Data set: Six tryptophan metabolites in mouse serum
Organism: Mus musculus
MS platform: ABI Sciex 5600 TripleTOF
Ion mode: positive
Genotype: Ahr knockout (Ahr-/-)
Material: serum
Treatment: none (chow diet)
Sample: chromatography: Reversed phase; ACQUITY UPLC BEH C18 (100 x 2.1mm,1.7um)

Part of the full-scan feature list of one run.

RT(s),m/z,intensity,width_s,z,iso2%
925,846.546,7.9e2,36,-,-
925,209.190,6.0e2,21,-,-
927,825.626,8.7e2,23,-,-
927,862.541,5.1e2,23,-,-
930,794.605,1.3e3,26,-,-
930,848.611,1.2e3,26,-,-
930,496.375,9.6e2,26,-,-
930,341.306,8.1e2,8,-,-
930,684.954,7.4e2,13,-,-
930,603.534,6.3e2,26,-,-
930,752.519,5.1e2,28,-,-
932,650.434,1.2e3,8,-,-
932,391.284,1.1e3,49,-,-
932,808.572,1.1e3,23,-,-
932,386.335,9.8e2,13,-,-
932,679.442,8.7e2,16,-,-
932,910.537,8.2e2,13,-,-
932,698.973,8.0e2,18,-,-
932,606.392,6.7e2,23,-,-
932,755.575,6.6e2,26,-,-
932,767.658,6.3e2,10,-,-
932,508.377,6.1e2,13,-,-
932,865.573,4.4e2,16,-,-
935,661.313,8.2e2,16,-,-
935,804.606,7.8e2,28,-,-
935,435.807,6.6e2,26,-,-
935,664.421,4.5e2,18,-,-
935,69.993,3.8e2,83,-,-
938,773.625,7.8e2,18,-,-
940,701.955,2.9e2,10,-,-
943,124.964,9.4e2,70,-,-
943,443.334,5.7e2,31,-,-
943,341.267,5.4e2,10,-,-
943,712.540,4.7e2,13,-,-
943,424.364,4.4e2,10,-,-
943,441.210,4.1e2,13,-,-
943,605.421,3.1e2,10,-,-
943,90.507,2.5e2,62,-,-
945,570.279,9.6e2,16,1,-
945,473.344,6.8e2,21,-,-
945,435.770,4.1e2,13,-,-
945,691.567,3.2e2,13,-,-
945,310.311,2.1e2,10,-,-
945,118.086,1.6e2,10,-,-
951,562.327,7.9e2,10,-,-
953,808.583,6.2e2,34,-,-
956,776.605,8.1e2,26,-,-
956,143.959,7.4e2,47,-,-
956,364.255,5.6e2,28,-,-
956,605.550,5.4e2,28,-,-
958,122.096,1.3e3,80,-,-
958,685.452,9.6e2,16,-,-
958,864.562,6.4e2,47,-,-
958,84.994,4.7e2,212,-,-
961,687.549,1.1e3,8,-,-
961,727.569,1.0e3,16,-,-
961,518.322,5.4e2,13,-,-
961,811.668,5.3e2,39,-,-
961,100.956,3.1e2,75,-,-
964,861.611,3.9e2,21,-,-
966,531.349,8.0e2,16,-,-
966,488.484,1.9e2,18,-,-
969,383.330,6.8e2,18,-,-
969,792.619,4.0e2,28,-,-
971,359.296,6.9e2,18,-,-
971,427.323,6.0e2,18,2,-
971,797.765,3.0e2,16,-,-
974,825.620,6.4e2,39,-,-
974,533.359,5.5e2,23,-,-
974,790.555,5.4e2,21,-,-
974,393.757,4.8e2,31,2,-
974,487.297,4.8e2,39,-,-
974,803.547,4.2e2,21,-,-
974,607.563,3.6e2,44,-,-
974,676.450,3.4e2,13,-,-
974,361.274,3.3e2,23,-,-
974,772.545,2.7e2,21,-,-
974,399.844,2.6e2,18,-,-
976,853.645,4.2e2,26,-,-
976,400.341,3.8e2,31,-,-
976,854.646,3.7e2,26,-,-
976,745.591,3.6e2,18,-,-
976,394.755,3.1e2,31,-,-
976,863.631,3.0e2,52,-,-
976,423.270,3.0e2,23,-,-
976,580.431,2.7e2,16,-,-
976,457.351,2.0e2,26,-,-
979,355.284,1.0e3,13,-,-
979,829.099,3.0e2,18,-,-
982,261.222,7.5e2,8,-,-
982,712.541,6.6e2,28,-,-
982,293.284,6.2e2,28,-,-
982,840.536,5.4e2,18,-,-
982,510.282,4.3e2,39,-,-
982,622.412,3.9e2,16,1,-
982,770.563,3.2e2,16,-,-
982,692.567,2.5e2,26,-,-
982,421.769,2.2e2,23,-,-
982,850.579,2.1e2,26,-,-
984,335.152,1.3e3,10,-,-
984,508.375,1.3e3,8,-,-
984,814.518,5.2e2,10,-,-
984,846.553,4.4e2,26,-,-
984,817.582,3.0e2,26,-,-
984,732.575,2.4e2,23,-,-
984,936.526,1.8e2,13,-,-
987,311.295,1.2e3,26,1,-
987,540.413,4.6e2,16,-,-
987,798.561,4.0e2,49,-,-
987,822.554,3.2e2,16,-,-
989,283.264,1.3e3,10,-,-
989,868.543,4.8e2,34,-,-
989,493.388,3.5e2,181,-,-
989,926.710,3.3e2,13,-,-
989,819.600,3.1e2,16,-,-
989,432.240,2.1e2,23,-,-
992,291.269,8.2e2,18,-,-
992,705.480,7.2e2,13,1,-
992,365.195,6.8e2,23,-,-
992,435.275,4.6e2,57,-,-
992,686.442,4.6e2,91,-,-
992,687.407,4.5e2,31,-,-
992,341.177,3.7e2,21,-,-
992,767.659,3.0e2,31,-,-
992,802.539,2.8e2,31,-,-
992,367.195,2.7e2,10,-,-
992,829.075,2.6e2,13,-,-
992,872.563,2.6e2,28,-,-
992,320.165,2.5e2,34,-,-
992,363.302,1.8e2,16,-,-
995,435.772,4.8e2,44,-,-
995,829.606,3.9e2,18,-,-
995,423.277,3.8e2,18,-,-
995,825.577,2.6e2,21,-,-
995,78.999,2.0e2,129,-,-
997,478.328,5.1e2,39,-,-
997,935.587,4.6e2,54,1,-
997,796.507,3.7e2,16,-,-
997,437.304,3.6e2,31,-,-
997,521.344,3.2e2,41,-,-
997,719.572,3.1e2,26,-,-
997,118.086,2.5e2,62,-,-
997,399.846,2.1e2,21,-,-
997,226.181,2.1e2,28,-,-
1000,927.720,8.5e2,13,-,-
1000,854.556,6.6e2,65,-,-
1000,776.609,5.9e2,13,-,-
1000,372.309,4.3e2,18,-,-
1000,361.296,4.3e2,39,-,-
1000,422.772,3.7e2,36,-,-
1000,707.479,3.5e2,13,-,-
1000,804.619,3.4e2,60,-,-
1000,561.371,3.2e2,18,-,-
1000,429.314,3.2e2,28,-,-
1000,402.307,2.5e2,13,-,-
1000,942.707,2.4e2,31,-,-
1002,759.601,4.7e2,18,-,-
1002,871.559,3.9e2,18,-,-
1002,353.157,3.8e2,62,-,-
1002,664.456,3.6e2,26,-,-
1002,943.711,3.2e2,44,-,-
1002,774.655,2.4e2,23,-,-
1002,423.768,2.3e2,16,-,-
1005,827.633,1.2e3,189,-,-
1005,848.611,8.8e2,62,-,-
1005,756.583,7.0e2,31,-,-
1005,808.576,6.7e2,54,1,-
1005,925.709,6.3e2,60,-,-
1005,830.554,4.9e2,23,-,-
1005,865.645,3.5e2,21,-,-
1005,783.574,3.5e2,23,-,-
1005,419.313,3.1e2,34,-,-
1005,688.555,3.1e2,44,-,-
1005,445.370,2.5e2,41,-,-
1008,824.613,1.2e3,93,1,-
1008,326.163,1.2e3,10,-,-
1008,351.289,1.0e3,18,-,-
1008,509.279,1.0e3,54,-,-
1008,781.593,6.8e2,34,-,-
1008,826.636,5.9e2,16,-,-
1008,743.575,5.8e2,26,-,-
1008,328.158,5.7e2,10,-,-
1008,737.559,4.1e2,34,-,-
1008,899.683,4.1e2,21,-,-
1008,816.580,4.0e2,39,-,-
1008,570.458,3.9e2,16,-,-
1008,601.329,3.8e2,28,-,-
1008,311.257,3.5e2,16,-,-
1008,606.448,3.4e2,13,-,-
1010,773.631,1.2e3,28,-,-
1010,531.386,8.5e2,23,-,-
1010,721.585,7.2e2,47,1,-
1010,803.609,7.2e2,26,-,-
1010,778.572,6.8e2,21,-,-
1010,326.304,5.5e2,10,-,-
1010,728.454,4.9e2,23,-,-
1010,603.532,4.6e2,60,-,-
1010,844.533,4.5e2,148,-,-
1010,465.377,4.1e2,16,-,-
1010,901.710,4.0e2,60,-,-
1010,858.600,3.9e2,18,-,-
1010,718.560,3.8e2,23,-,-
1010,378.326,3.6e2,62,-,-
1010,861.609,3.5e2,36,-,-
1010,661.535,3.2e2,44,-,-
1010,812.106,3.1e2,23,-,-
1010,665.511,2.2e2,21,-,-
1013,394.348,9.3e2,18,-,-
1013,482.405,9.1e2,26,1,-
1013,880.556,7.2e2,21,-,-
1013,820.611,6.2e2,52,-,-
1013,828.631,5.8e2,13,-,-
1013,770.569,5.4e2,52,-,-
1013,738.556,4.5e2,18,-,-
1013,810.027,4.0e2,34,-,-
1013,811.664,4.0e2,16,-,-
1013,643.526,3.9e2,54,-,-
1013,850.584,3.4e2,18,-,-
1013,445.340,2.9e2,13,-,-
1013,423.385,2.3e2,13,-,-
1015,83.997,1.0e3,194,-,-
1015,731.576,7.8e2,78,-,-
1015,400.312,7.7e2,10,-,-
1015,760.582,7.4e2,75,-,-
1015,526.430,6.0e2,18,-,-
1015,414.287,5.9e2,49,-,-
1015,830.646,3.7e2,36,-,-
1015,659.512,3.6e2,26,-,-
1015,426.787,3.5e2,13,-,-
1018,622.407,9.8e2,10,1,-
1018,421.352,5.4e2,18,-,-
1018,562.376,2.9e2,10,-,-
1021,676.453,1.2e3,16,-,-
1021,438.378,1.1e3,21,1,-
1021,422.383,7.6e2,23,-,-
1021,466.409,5.9e2,18,-,-
1021,377.328,5.4e2,18,-,-
1021,607.557,4.3e2,10,-,-
1021,437.308,3.5e2,21,-,-
1021,821.896,3.0e2,28,-,-
1023,603.293,5.0e2,13,-,-
1023,379.317,2.3e2,23,-,-
1026,341.305,8.2e2,21,-,-
1026,217.105,2.6e2,207,-,-
1026,365.300,2.3e2,18,-,-
1028,730.573,1.2e3,184,-,-
1028,773.621,9.2e2,21,-,-
1028,841.615,5.0e2,31,-,-
1028,872.557,2.2e2,31,-,-
1031,780.587,9.1e2,135,-,-
1031,367.196,8.8e2,8,-,-
1031,816.631,8.7e2,75,-,-
1031,860.609,8.6e2,23,-,-
1031,305.248,8.2e2,13,-,-
1031,756.572,5.7e2,39,-,-
1031,870.548,5.2e2,93,-,-
1031,744.580,5.0e2,21,-,-
1031,803.626,4.3e2,18,-,-
1031,729.558,4.2e2,31,-,-
1031,792.574,4.0e2,28,-,-
1031,128.962,2.0e2,26,-,-
1033,717.561,1.3e3,23,-,-
1033,848.618,1.2e3,47,1,-
1033,615.496,1.1e3,16,-,-
1033,826.624,1.1e3,28,-,-
1033,821.649,1.0e3,16,-,-
1033,798.628,9.7e2,127,-,-
1033,774.646,7.9e2,18,-,-
1033,809.581,7.8e2,18,-,-
1033,391.835,7.7e2,132,-,-
1033,892.525,7.5e2,23,-,-
1033,827.540,7.3e2,70,-,-
1033,838.561,7.3e2,16,-,-
1033,351.283,7.3e2,31,-,-
1033,368.339,7.0e2,60,-,-
1033,769.593,7.0e2,106,-,-
1033,828.551,6.9e2,16,-,-
1033,941.700,6.7e2,21,-,-
1033,822.640,6.6e2,31,-,-
1033,250.178,6.5e2,26,-,-
1033,943.725,6.3e2,13,-,-
1033,126.961,6.3e2,176,-,-
1033,738.539,6.2e2,16,-,-
1033,400.841,6.2e2,21,-,-
1033,709.512,6.1e2,16,-,-
1033,862.626,6.0e2,119,-,-
1033,819.615,5.9e2,8,-,-
1033,801.670,5.8e2,23,-,-
1033,898.169,5.5e2,28,-,-
1033,871.548,5.4e2,16,3,-
1033,794.600,5.2e2,44,1,-
1033,812.543,5.0e2,39,-,-
1033,69.993,4.9e2,181,-,-
1033,335.124,4.8e2,26,-,-
1033,441.209,4.8e2,31,-,-
1033,228.196,4.5e2,179,-,-
1033,469.186,4.5e2,16,-,-
1033,759.568,4.4e2,21,-,-
1033,383.367,4.0e2,18,-,-
1033,820.548,3.9e2,16,-,-
1033,226.181,3.3e2,127,-,-
1033,115.964,2.5e2,65,-,-
1036,313.147,8.2e2,18,-,-
1036,661.308,8.0e2,18,-,-
1036,791.560,7.7e2,36,-,-
1036,846.549,7.6e2,23,-,-
1036,897.112,6.5e2,117,-,-
1036,437.300,5.4e2,21,-,-
1036,353.158,5.1e2,124,-,-
1036,686.901,5.0e2,88,-,-
1036,745.586,4.8e2,26,-,-
1036,797.585,4.3e2,13,-,-
1036,779.584,3.9e2,34,-,-
1036,551.503,3.9e2,52,-,-
1036,732.582,3.5e2,21,-,-
1036,926.715,3.3e2,23,-,-
1039,728.481,1.3e3,13,1,-
1039,825.617,6.1e2,101,-,-
1039,213.110,5.3e2,88,-,-
1039,725.551,4.3e2,44,-,-
1039,426.285,4.0e2,13,-,-
1039,688.552,4.0e2,75,-,-
1039,428.299,3.6e2,26,-,-
1039,739.560,3.3e2,21,-,-
1039,878.580,2.6e2,31,-,-
1041,863.635,4.4e2,21,-,-
1041,340.354,4.2e2,47,-,-
1041,605.548,2.8e2,36,-,-
1044,753.562,8.1e2,171,-,-
1044,829.612,4.5e2,57,-,-
1044,715.573,4.1e2,109,-,-
1044,872.579,3.1e2,13,-,-
1044,436.275,2.9e2,18,-,-
1044,100.956,2.1e2,39,-,-
1046,790.561,1.0e3,44,-,-
1046,379.243,8.5e2,26,2,-
1046,664.455,5.4e2,23,-,-
1046,823.468,4.9e2,18,-,-
1046,856.568,4.1e2,26,-,-
1046,603.420,3.7e2,18,-,-
1046,804.614,3.4e2,21,-,-
1046,928.724,2.9e2,23,-,-
1046,485.236,2.4e2,13,-,-
1049,401.342,4.6e2,18,-,-
1049,351.786,3.7e2,31,-,-
1049,370.256,3.1e2,26,-,-
1049,500.481,3.1e2,18,-,-
1049,85.941,1.9e2,13,-,-
1052,436.305,9.3e2,189,-,-
1052,760.583,7.7e2,104,-,-
1052,778.568,5.2e2,23,-,-
1052,363.183,4.3e2,16,-,-
1052,772.545,3.6e2,16,-,-
1052,864.565,3.6e2,78,-,-
1052,423.273,3.6e2,16,-,-
1054,602.414,6.8e2,26,-,-
1054,60.044,4.0e2,215,-,-
1054,380.241,3.4e2,34,-,-
1054,829.652,2.9e2,18,-,-
1057,427.252,5.6e2,23,-,-
1057,184.073,5.3e2,28,-,-
1057,926.709,4.8e2,21,-,-
1057,98.961,4.4e2,218,-,-
1057,892.551,4.3e2,23,-,-
1057,442.811,3.8e2,28,-,-
1057,744.479,3.2e2,13,-,-
1057,821.944,3.1e2,13,-,-
1057,413.314,3.1e2,13,-,-
1057,426.822,3.1e2,26,-,-
1057,859.599,2.8e2,18,-,-
1057,487.299,2.4e2,26,-,-
1057,320.163,1.9e2,26,-,-
1059,787.601,9.4e2,28,-,-
1059,822.551,5.0e2,18,-,-
1059,828.548,3.9e2,18,-,-
1059,821.896,3.8e2,21,-,-
1059,659.515,3.0e2,34,-,-
1059,392.288,2.3e2,26,-,-
1059,815.559,2.0e2,26,-,-
1062,464.385,1.2e3,10,-,-
1062,773.649,4.3e2,23,-,-
1062,546.350,3.5e2,18,-,-
1062,421.277,2.8e2,31,-,-
1062,485.238,2.5e2,18,-,-
1065,776.604,6.1e2,106,-,-
1065,399.844,3.3e2,83,-,-
1065,651.437,2.3e2,18,-,-
1065,498.284,2.2e2,26,-,-
1067,679.417,1.1e3,8,-,-
1067,934.523,7.5e2,62,-,-
1067,413.266,4.7e2,73,-,-
1067,868.540,4.4e2,21,-,-
1067,719.567,4.3e2,60,-,-
1067,884.507,3.5e2,34,-,-
1067,828.533,3.3e2,34,-,-
1067,807.558,3.3e2,18,-,-
1067,823.559,3.2e2,41,-,-
1067,243.885,3.0e2,44,-,-
1067,521.344,2.6e2,13,-,-
1070,705.480,6.6e2,16,-,-
